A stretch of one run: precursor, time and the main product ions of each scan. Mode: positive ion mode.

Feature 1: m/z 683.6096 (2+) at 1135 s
       mz      RA %
 647.6351        97
 401.3519        28
 386.3405         5
 384.3255        98
 383.3902        71
 382.3867       100
 381.3834        46
 367.2969         5
 366.3629        14
 365.3602        22
 364.3571         8
 355.2988        16
 159.1169         5
 145.1009         8
 131.0855        22
 118.1420         4
 117.1385        15
 117.0696        17
 105.0698        31
 101.1154        18
 100.1120        68
  95.0854         5

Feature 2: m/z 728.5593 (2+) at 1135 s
       mz      RA %
 665.5964         6
 401.3523        29
 390.2765        20
 386.3410        11
 384.3253        63
 355.2984        11
 339.2888       100
 292.3004        13
 184.0732        95
 135.1166         8
 131.0854        13
 121.1006        10
 117.0696         7
 109.1010        12
 105.0697        19
  97.1012        11
  95.0855        20
  83.0855        18
  81.0697        17
  69.0698        15
  67.0542        11
  57.0700         8

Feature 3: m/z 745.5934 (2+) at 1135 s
       mz      RA %
 401.3538         3
 387.3427         4
 386.3413         4
 385.3297         5
 384.3259         6
 185.0768        12
 184.0732       100
 124.9999         3
 105.0696         5
  86.0963         9
  60.0809         3

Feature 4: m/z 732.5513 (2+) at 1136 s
       mz      RA %
 669.6188        13
 665.5940        10
 591.5336        44
 405.3733        16
 404.3705        24
 403.3621        24
 402.3556        32
 401.3522        52
 388.3475        56
 387.3447       100
 386.3380        73
 385.3286        49
 384.3253        98
 355.2989        13
 184.0733        60
 131.0855        21
 122.0965        13
 117.0696        18
 106.0732        19
 105.0698        71
  95.0854        16
  57.0701        11

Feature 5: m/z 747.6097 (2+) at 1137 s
       mz      RA %
 666.6008        28
 402.3551        51
 401.3517        43
 385.3287       100
 384.3254        75
 368.3021         6
 367.2992         4
 356.3019        15
 355.2984        15
 201.1637         4
 187.1480         3
 185.0761         4
 184.0732        52
 173.1322         4
 145.1011         7
 132.0886         6
 131.0853        18
 122.0962         4
 118.0733         4
 117.0699        16
 106.0732         5
 105.0698        28

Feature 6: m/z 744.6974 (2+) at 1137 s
       mz      RA %
 403.3666         2
 401.3516         3
 386.3414         9
 384.3257         6
 184.0732       100
 124.9998         3
 105.0697         4
  86.0963         9
  60.0809         3

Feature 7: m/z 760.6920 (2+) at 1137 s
       mz      RA %
 665.5949         4
 401.3523        16
 384.3256        28
 355.2980         4
 184.0732       100
 131.0857         5
 124.9999         3
 117.0697         3
 105.0698         6
  86.0964         7
  74.0964         3
  60.0809         4

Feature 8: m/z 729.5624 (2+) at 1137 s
       mz      RA %
 429.3832        12
 412.3569        29
 402.3548        10
 401.3520        22
 386.3388        15
 385.3286        20
 384.3257        54
 355.2988        10
 340.2927        42
 339.2878        37
 184.0733       100
 145.1006         8
 131.0855        15
 121.1011         8
 117.0697        11
 105.0698        31
  97.1011         8
  95.0857        13
  83.0853        13
  81.0697        11
  69.0699        10
  67.0543         9

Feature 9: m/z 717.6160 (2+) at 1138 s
       mz      RA %
 668.6102        10
 417.3469        28
 404.3697        16
 402.3551        17
 401.3518        48
 400.3215        11
 399.3353        17
 387.3436        53
 386.3412        44
 385.3286        33
 384.3257       100
 382.3089        23
 372.3246        19
 355.2963        11
 342.2976        19
 184.0733        12
 131.0854        22
 122.0964        14
 117.0698        14
 105.0697       100
  81.0697        10
  69.0698        10

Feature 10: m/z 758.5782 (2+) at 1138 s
       mz      RA %
 617.5493         6
 431.3964        10
 414.3727        60
 401.3525        17
 386.3419         9
 384.3255        35
 365.2864         7
 355.2989         7
 185.0776        10
 184.0733       100
 145.1010         5
 131.0857         7
 122.0962         5
 119.0856         5
 117.0697         9
 105.0698        33
  95.0854         7
  91.0540         6
  86.0961         6
  81.0698         5
  74.0964        48
  67.0541         6

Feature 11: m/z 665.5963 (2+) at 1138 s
       mz      RA %
 647.6441        61
 384.3272         3
 383.3990        93
 381.3833       100
 366.3728        22
 364.3571        22
 117.1384        22
 100.1119        95
  83.0855         5
  55.0545         2

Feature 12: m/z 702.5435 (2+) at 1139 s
       mz      RA %
 666.6010        13
 402.3553        43
 401.3520        39
 385.3288       100
 384.3256        85
 375.3347         8
 364.2601        10
 358.3091        26
 356.3026        14
 355.2990        11
 339.2892        40
 145.1009        10
 132.0889         6
 131.0854        26
 122.0964         7
 117.0697        23
 109.1012         6
 105.0698        38
  95.0854         8
  83.0855         9
  81.0699         8
  69.0699         6

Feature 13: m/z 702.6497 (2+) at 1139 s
       mz      RA %
 666.5951        12
 402.3561        42
 401.3518        36
 385.3287       100
 384.3254        79
 375.3357         7
 364.2592        10
 358.3098        26
 356.3034        11
 355.2990        14
 339.2887        41
 266.2834         7
 145.1005        10
 131.0854        23
 117.0697        24
 109.1011         7
 106.0732         6
 105.0698        39
  95.0854        11
  83.0854         8
  81.0697         6
  67.0541         7

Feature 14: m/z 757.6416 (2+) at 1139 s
       mz      RA %
 394.2987        10
 365.2849         5
 364.2835        17
 296.3219         8
 203.1792         6
 184.0732       100
 133.1010         6
 131.0854         5
 124.9999         4
 121.1012         6
 119.0853         9
 109.1009         4
 107.0855         4
 105.0699         5
  95.0854         8
  93.0698        10
  91.0540         9
  86.0962         8
  81.0698        10
  79.0539         6
  69.0697         5
  67.0542         9

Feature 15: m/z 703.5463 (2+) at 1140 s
       mz      RA %
 667.6006        10
 403.3594        25
 402.3551        40
 401.3522        18
 386.3318        55
 385.3285       100
 384.3253        43
 376.3399         9
 359.3134        25
 358.3092        23
 356.3015        12
 340.2915        30
 339.2882        25
 145.1011         8
 132.0885        10
 131.0854        24
 117.0696        19
 106.0731        14
 105.0698        42
  95.0854         9
  81.0699        10
  69.0698         9

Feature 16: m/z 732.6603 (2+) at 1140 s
       mz      RA %
 669.6196        12
 665.6000        11
 591.5381        10
 405.3740        12
 404.3707        23
 403.3628        18
 402.3548        25
 401.3518        45
 388.3470        47
 387.3445        85
 386.3376        59
 385.3288        46
 384.3253        89
 355.2979        10
 185.0763         7
 184.0732       100
 131.0856        15
 122.0963         8
 117.0696        14
 106.0730        16
 105.0697        57
  86.0964        10

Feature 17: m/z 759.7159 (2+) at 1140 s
       mz      RA %
 432.4037         2
 415.3752         9
 414.3710         9
 402.3549         3
 401.3525         3
 385.3287         7
 384.3260         5
 185.0773         4
 184.0732       100
 124.9996         2
 119.0853         2
 105.0698         6
  95.0855         2
  86.0962         6
  74.0963        11
  67.0543         2
  59.0605         6

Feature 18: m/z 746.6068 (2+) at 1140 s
       mz      RA %
 665.5970        14
 401.3518        46
 384.3254       100
 367.2985         5
 355.2990        14
 353.2831         2
 201.1638         3
 187.1480         2
 184.0732        74
 173.1321         2
 159.1166         2
 145.1011         4
 131.0855        12
 124.9995         2
 122.0963         2
 117.0697         9
 105.0698        15
  86.0962         4

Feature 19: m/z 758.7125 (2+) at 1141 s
       mz      RA %
 695.6425         5
 431.4001        14
 414.3726        63
 401.3521        16
 394.2981         4
 386.3414         6
 384.3252        35
 365.2849         5
 355.3000         4
 185.0767        11
 184.0732       100
 131.0855         9
 124.9998         5
 119.0853         4
 117.0697         6
 105.0699        32
  95.0855         6
  91.0544         4
  86.0964         8
  81.0697         5
  74.0964        37
  67.0542         5

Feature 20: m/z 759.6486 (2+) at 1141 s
       mz      RA %
 415.3759        11
 414.3721         8
 402.3543         4
 401.3497         2
 396.3060         2
 385.3286         6
 384.3256         6
 364.2828         3
 185.0767         4
 184.0732       100
 124.9995         3
 105.0698         6
  86.0962         7
  81.0699         2
  74.0964        12
  67.0541         2
  59.0604         4

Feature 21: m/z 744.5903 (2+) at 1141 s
       mz      RA %
 403.3686         5
 401.3522         8
 400.3564         2
 386.3410        20
 384.3257        14
 184.0732       100
 131.0853         2
 124.9996         3
 117.0696         2
 105.0698        10
  86.0962         8
  60.0809         5

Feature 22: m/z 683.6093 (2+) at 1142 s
       mz      RA %
 647.6346       100
 645.6303         4
 401.3517        30
 386.3404         5
 384.3254        93
 383.3896        60
 382.3866        86
 381.3832        38
 366.3636        12
 365.3598        17
 364.3575         9
 355.2994        13
 187.1486         4
 145.1011         8
 131.0855        18
 122.0963         5
 117.1383         9
 117.0698        16
 105.0697        28
 101.1154        18
 100.1119        66
  91.9913         4

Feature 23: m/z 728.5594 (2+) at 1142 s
       mz      RA %
 665.5910        11
 401.3523        45
 390.2748        16
 386.3417        16
 384.3255        89
 365.3037        10
 355.2997        10
 339.2886        67
 292.2993        10
 184.0733       100
 131.0853        14
 121.1011        10
 117.0700         9
 109.1012        11
 105.0698        22
  97.1011         9
  95.0853        15
  93.0697         7
  86.0960         7
  83.0854        10
  81.0698        15
  69.0699        11

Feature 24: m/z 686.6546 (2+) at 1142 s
       mz      RA %
 668.6150         4
 404.3713        17
 403.3662        15
 402.3547        17
 401.3522        14
 387.3442       100
 386.3410        96
 385.3287        55
 384.3256        43
 358.3099        14
 356.3033         7
 355.2988         6
 187.1485         3
 145.1009         6
 132.0891         4
 131.0853        17
 123.0993         3
 122.0964        11
 118.0731         4
 117.0698        12
 106.0730        20
 105.0697        98

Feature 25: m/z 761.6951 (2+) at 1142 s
       mz      RA %
 666.5980         4
 402.3559         7
 401.3545         6
 385.3284        12
 384.3250        12
 185.0771         9
 184.0732       100
 131.0856         4
 124.9996         3
 105.0699         5
  86.0962         7
  60.0809         3

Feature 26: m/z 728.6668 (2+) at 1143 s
       mz      RA %
 665.6005         7
 401.3518        44
 390.2753        10
 386.3408        21
 384.3258        84
 365.3034        11
 355.2982        14
 339.2885        54
 184.0732       100
 145.1013         6
 135.1166         6
 131.0856        13
 121.1012         6
 117.0696         8
 109.1009         8
 107.0855         6
 105.0697        31
  95.0855        15
  83.0854         9
  81.0697        12
  69.0699         8
  67.0542         6

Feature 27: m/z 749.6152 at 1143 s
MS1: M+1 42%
       mz      RA %
 386.3346         2
 385.3283         2
 184.0732       100
 124.9995         3
  86.0963         9

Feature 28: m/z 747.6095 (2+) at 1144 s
       mz      RA %
 666.6016        23
 402.3555        45
 401.3520        37
 385.3289        82
 384.3256        65
 368.3016         4
 367.3003         3
 356.3011        12
 355.2986        10
 187.1481         3
 185.0767        14
 184.0732       100
 159.1165         3
 145.1010         5
 132.0889         4
 131.0854        16
 122.0963         3
 118.0734         3
 117.0697        11
 106.0733         3
 105.0697        24
  86.0965         8

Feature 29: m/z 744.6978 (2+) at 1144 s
       mz      RA %
 403.3694         7
 401.3515        13
 400.3561         3
 399.3359         2
 386.3412        36
 384.3255        25
 355.2988         4
 184.0732       100
 131.0851         4
 124.9995         3
 122.0966         2
 117.0696         3
 105.0698        17
  86.0964         7
  60.0809         5

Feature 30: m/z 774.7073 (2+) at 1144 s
       mz      RA %
 693.6213         3
 429.3842         5
 412.3574         8
 401.3521         6
 384.3243        10
 185.0774         6
 184.0732       100
 124.9996         4
 120.9662         3
 105.0698         4
  86.0962         7
  74.0964        17

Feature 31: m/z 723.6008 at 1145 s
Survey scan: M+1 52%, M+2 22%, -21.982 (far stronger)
       mz      RA %
 723.5988        45
 209.2443         2
 184.0733       100
 124.9994         4
  86.0963         6
  59.0491         2

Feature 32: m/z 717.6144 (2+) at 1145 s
       mz      RA %
 668.6125         7
 417.3483        25
 404.3712         8
 403.3671        11
 402.3539        13
 401.3516        37
 400.3198        14
 399.3352        15
 387.3443        44
 386.3420        45
 385.3271        34
 384.3252        86
 382.3107        19
 372.3249        20
 367.3005         8
 355.2991        14
 157.1008         7
 131.0856        25
 122.0966        18
 117.0698        14
 106.0732        12
 105.0697       100

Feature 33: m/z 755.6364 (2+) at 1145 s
       mz      RA %
 392.2909        15
 364.2838        21
 310.3094         4
 294.3151        13
 203.1794         4
 184.0732       100
 147.1164         5
 133.1010         6
 132.0646         4
 121.1005         4
 119.0853        11
 109.1009         4
 107.0854         6
 105.0698         6
  95.0852        10
  93.0698         6
  91.0540         8
  86.0964         7
  81.0698         9
  79.0541         9
  69.0698         5
  67.0543        10

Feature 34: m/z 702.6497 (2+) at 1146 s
       mz      RA %
 666.5995         8
 402.3558        39
 401.3521        35
 385.3288       100
 384.3256        81
 375.3365         6
 368.3015         5
 367.2995         5
 358.3097        26
 356.3024        11
 355.2993        11
 187.1476         5
 173.1326         4
 145.1012         9
 132.0889         4
 131.0855        25
 122.0966         6
 118.0731         4
 117.0697        23
 106.0732         8
 105.0698        44
  95.0854         4

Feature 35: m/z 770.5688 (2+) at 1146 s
       mz      RA %
 629.5489        26
 341.3047        39
 205.1945         3
 184.0732       100
 123.1167         5
 121.1009         5
 109.1014         8
 107.0854         6
 105.0700         4
  97.1011         5
  95.0852        13
  93.0700        13
  91.0539         4
  86.0964        11
  85.1011        10
  83.0854         4
  81.0697        12
  79.0543         6
  71.0856         9
  69.0699         3
  67.0542         6
  57.0701        14

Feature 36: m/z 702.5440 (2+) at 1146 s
       mz      RA %
 666.6002        11
 402.3552        44
 401.3519        39
 385.3287       100
 384.3257        92
 375.3349         6
 368.3028         4
 367.2987         4
 358.3099        28
 356.3022        15
 355.2969        14
 201.1639         5
 173.1324         4
 159.1169         5
 145.1010        10
 132.0883         7
 131.0853        27
 122.0960         7
 117.0698        24
 106.0732         5
 105.0698        43
  95.0855         5

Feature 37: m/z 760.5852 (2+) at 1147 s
       mz      RA %
 665.5993         7
 415.3759         3
 401.3526        24
 384.3258        42
 355.2987         6
 187.1479         2
 185.0766         4
 184.0732       100
 131.0853         7
 124.9997         4
 117.0699         5
 105.0697        10
  86.0964         7
  74.0964         3
  60.0809         5
  60.0557         2
  59.0605         3

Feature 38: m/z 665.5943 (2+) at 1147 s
       mz      RA %
 647.6439        65
 384.3255         3
 383.3989        94
 381.3831       100
 366.3731        25
 364.3563        25
 117.1385        22
 100.1119       100
  83.0855         6
  55.0544         2

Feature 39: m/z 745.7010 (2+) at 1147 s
       mz      RA %
 668.6179         2
 665.5975         5
 404.3707         6
 403.3684         5
 402.3570        11
 401.3551        15
 387.3443        25
 386.3406        18
 385.3288        21
 384.3252        32
 355.3000         6
 185.0766         8
 184.0733       100
 145.1013         4
 131.0855         5
 124.9998         4
 122.0959         4
 117.0696         4
 105.0698        24
  86.0963         7
  60.0808         7
  59.0492         3

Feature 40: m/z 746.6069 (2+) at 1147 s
       mz      RA %
 665.5977        17
 401.3521        61
 384.3256       100
 367.3000         5
 355.2991        13
 201.1639         3
 187.1486         3
 184.0733        61
 159.1169         2
 145.1012         5
 143.0853         2
 131.0853        13
 117.0697         9
 105.0698        16
  86.0963         4

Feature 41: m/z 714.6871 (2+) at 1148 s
       mz      RA %
 545.0845         2
 432.4008         3
 415.3756        31
 414.3698        17
 403.3696        14
 402.3554         4
 401.3509         3
 387.3431         3
 386.3408       100
 385.3297        15
 384.3250        15
 294.2825         3
 184.0736         2
 145.1009         3
 132.9317         2
 131.0851         5
 122.0961         8
 117.0698         5
 106.0731         5
 105.0697        66
  74.0962         8
  71.4223         2

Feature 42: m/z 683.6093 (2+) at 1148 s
       mz      RA %
 665.5947         4
 647.6346       100
 401.3518        29
 386.3407         6
 384.3257        94
 383.3897        67
 382.3864        94
 381.3830        40
 367.2975         5
 366.3651        11
 365.3602        21
 364.3556         9
 355.2988        14
 145.1008         9
 131.0853        19
 117.1387        11
 117.0697        14
 105.0699        27
 101.1151        20
 100.1120        63
  83.0853         6
  55.0544         3

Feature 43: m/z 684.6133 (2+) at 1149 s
       mz      RA %
 648.6377        51
 402.3539        31
 401.3521        31
 386.3412        41
 385.3289       100
 384.3923        18
 384.3257        86
 383.3914        41
 382.3872        50
 381.3831        17
 366.3641        13
 365.3593        13
 358.3099        18
 356.3027        12
 145.1011        13
 131.0853        28
 122.0965        10
 118.0735        10
 117.0697        31
 105.0697        78
 100.1120        43
  95.0852        10

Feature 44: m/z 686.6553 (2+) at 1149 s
       mz      RA %
 668.6169         2
 404.3714        12
 403.3681        16
 402.3552        15
 401.3533         8
 387.3445        84
 386.3410       100
 385.3288        47
 384.3256        32
 375.3366         6
 358.3098        34
 356.3017         5
 355.2985         4
 145.1008         5
 132.0888         3
 131.0854        14
 122.0965        11
 117.0697        10
 109.1011         3
 106.0731        15
 105.0697        96
  81.0698         2

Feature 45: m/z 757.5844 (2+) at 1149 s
       mz      RA %
 695.6201         4
 616.5647        21
 368.7224         3
 330.2769         7
 215.2219         3
 184.0732       100
 174.1740         3
 124.9993         3
 113.1325         3
 109.5305         3
 103.2744         3
  99.1168         4
  95.0856         3
  93.0699         5
  86.0961         6
  85.1825         3
  85.1011        32
  71.0855        43
  69.0699         4
  67.0542         3
  60.0437        20
  57.0701        45

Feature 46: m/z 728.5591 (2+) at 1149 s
       mz      RA %
 401.3516        45
 392.2919        13
 386.3384        18
 384.3255       100
 382.3883         8
 365.3060        16
 355.2991        12
 339.2888        13
 337.2728        55
 294.3145         9
 184.0729        44
 131.0852        20
 121.1008         9
 117.0696        10
 109.1011         9
 105.0698        27
  97.1012        10
  95.0853        16
  83.0853        12
  81.0696        17
  69.0699         9
  67.0542        13

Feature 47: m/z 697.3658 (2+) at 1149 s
       mz      RA %
 661.6186        30
 643.6104        50
 397.3787        44
 381.3835       100
 379.3674        48
 364.3562        23
 327.7517        16
 275.8165        19
 226.2235        15
 225.9156        18
 139.2351        17
 129.7822        14
 105.0697        16
 100.1120        91
  97.1719        14
  95.0855        31
  79.5001        15
  77.4880        17
  61.4796        14
  59.7325        12
  57.0701        18
  53.3638        14

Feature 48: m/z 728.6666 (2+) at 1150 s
       mz      RA %
 665.5965         9
 401.3506        50
 392.2906        10
 386.3417        26
 384.3260       100
 365.3026        11
 355.2977        15
 339.2885         9
 337.2732        57
 294.3141        10
 184.0730        34
 145.1012         9
 131.0854        19
 117.0698        12
 109.1012        15
 107.0852         8
 105.0696        36
  95.0852        17
  83.0855        12
  81.0698        23
  69.0698        11
  67.0542        14

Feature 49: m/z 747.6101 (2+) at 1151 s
       mz      RA %
 666.5998        29
 402.3555        56
 401.3521        47
 385.3287       100
 384.3255        79
 368.3010         6
 367.3008         3
 356.3027        11
 355.2991        12
 187.1488         4
 185.0768         7
 184.0732        66
 145.1011         9
 143.0857         4
 132.0886         5
 131.0855        18
 122.0964         4
 118.0733         4
 117.0696        14
 106.0733         5
 105.0698        30
  86.0963         5

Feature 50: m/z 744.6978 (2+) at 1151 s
       mz      RA %
 667.6072         6
 414.3717         4
 403.3677        16
 401.3519        24
 400.3563         7
 399.3373         4
 386.3411        64
 384.3258        54
 382.3073         3
 367.3004         3
 355.2986         6
 184.0732       100
 159.1171         3
 145.1003         4
 131.0849         8
 125.0001         3
 122.0965         6
 117.0695         8
 105.0698        37
  86.0963         7
  60.0809        11
  59.0605         5

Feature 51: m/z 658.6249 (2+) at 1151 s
       mz      RA %
 403.3688         8
 402.3542         8
 401.3514         4
 386.3417        64
 385.3291        19
 384.3254        14
 376.3392         8
 375.3365        14
 368.3023         2
 359.3133        35
 358.3099       100
 356.3044         2
 355.3018         2
 145.1013         3
 131.0855         5
 122.0965        11
 117.0698         5
 106.0732         6
 105.0698        89
  83.0851         2

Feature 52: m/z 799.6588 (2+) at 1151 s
       mz      RA %
 185.0767         3
 184.0732       100
 124.9995         4
  86.0963         8

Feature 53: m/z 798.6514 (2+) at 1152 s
       mz      RA %
 185.0772         6
 184.0732       100
 124.9998         3
  86.0963         8

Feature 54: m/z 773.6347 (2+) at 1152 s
       mz      RA %
 632.5625         2
 185.0766         6
 184.0732       100
 124.9995         3
  86.0963         8

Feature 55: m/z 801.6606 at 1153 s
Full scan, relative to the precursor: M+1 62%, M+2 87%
       mz      RA %
 185.0766         5
 184.0732       100
 124.9995         4
  86.0963         8

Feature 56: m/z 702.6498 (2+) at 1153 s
       mz      RA %
 666.6017        12
 402.3551        47
 401.3520        39
 385.3287       100
 384.3256        87
 375.3361         8
 368.3023         4
 367.2993         5
 358.3098        25
 356.3029        14
 355.2991        14
 187.1479         4
 159.1166         4
 145.1008        10
 132.0888         5
 131.0856        25
 122.0964         7
 118.0732         4
 117.0698        19
 106.0734         4
 105.0697        43
  95.0857         4

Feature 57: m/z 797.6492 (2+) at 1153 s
       mz      RA %
 185.0772         6
 184.0732       100
 124.9998         2
  86.0963         8

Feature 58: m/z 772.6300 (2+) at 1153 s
       mz      RA %
 631.5638         8
 185.0765         4
 184.0731       100
 124.9997         4
  86.0963         7
  83.0853         2

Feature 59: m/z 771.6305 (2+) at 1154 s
       mz      RA %
 185.0764         4
 184.0732       100
 124.9996         4
  86.0963         8
  60.0807         2

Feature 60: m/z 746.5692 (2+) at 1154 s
       mz      RA %
 665.5963        17
 605.5498         8
 401.3516        58
 384.3253       100
 367.2991         6
 355.2987        14
 201.1632         3
 187.1478         3
 184.0731        27
 173.1324         2
 145.1011         7
 131.0853        14
 122.0964         2
 117.0696        11
 105.0698        19
  95.0854         3
  86.0961         2
  81.0697         3
  69.0699         2

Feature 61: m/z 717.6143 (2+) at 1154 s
       mz      RA %
 668.6180         8
 663.5832         8
 417.3465        17
 404.3716        11
 403.3654         8
 402.3550        15
 401.3519        40
 400.3205         9
 399.3353        13
 387.3444        57
 386.3405        32
 385.3294        30
 384.3251        94
 382.3084        12
 372.3251        20
 355.2970        17
 145.1012         6
 131.0851        25
 122.0962        17
 117.0698        18
 106.0731         8
 105.0697       100

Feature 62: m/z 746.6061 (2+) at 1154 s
       mz      RA %
 665.5973        17
 605.5496         9
 401.3520        52
 384.3255       100
 367.2985         5
 355.2995        13
 215.1787         2
 201.1633         3
 187.1473         3
 184.0731        23
 173.1327         2
 145.1013         4
 143.0855         2
 131.0854        15
 122.0961         3
 117.0698        10
 105.0698        15
  97.1011         2
  95.0854         4
  81.0697         3
  67.0541         2
  57.0700         3

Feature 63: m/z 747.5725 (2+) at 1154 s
       mz      RA %
 666.6006        30
 606.5529        23
 402.3551        57
 401.3517        47
 385.3286       100
 384.3253        85
 368.3013         7
 367.2993         5
 356.3023        15
 355.2992        12
 185.0763         5
 184.0731        41
 173.1319         5
 145.1011        11
 132.0888         5
 131.0853        21
 117.0697        16
 109.1010         7
 106.0732         5
 105.0698        30
  95.0854         6
  81.0699         7

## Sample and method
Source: Homo sapiens
Acquired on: Thermo Q Exactive Orbitrap
Sample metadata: material: lung cancer cells; strain: A549; method: reversed phase C30, positive mode; time: 24 hours; genotype: wild type; sample source: A549 cell line
Project: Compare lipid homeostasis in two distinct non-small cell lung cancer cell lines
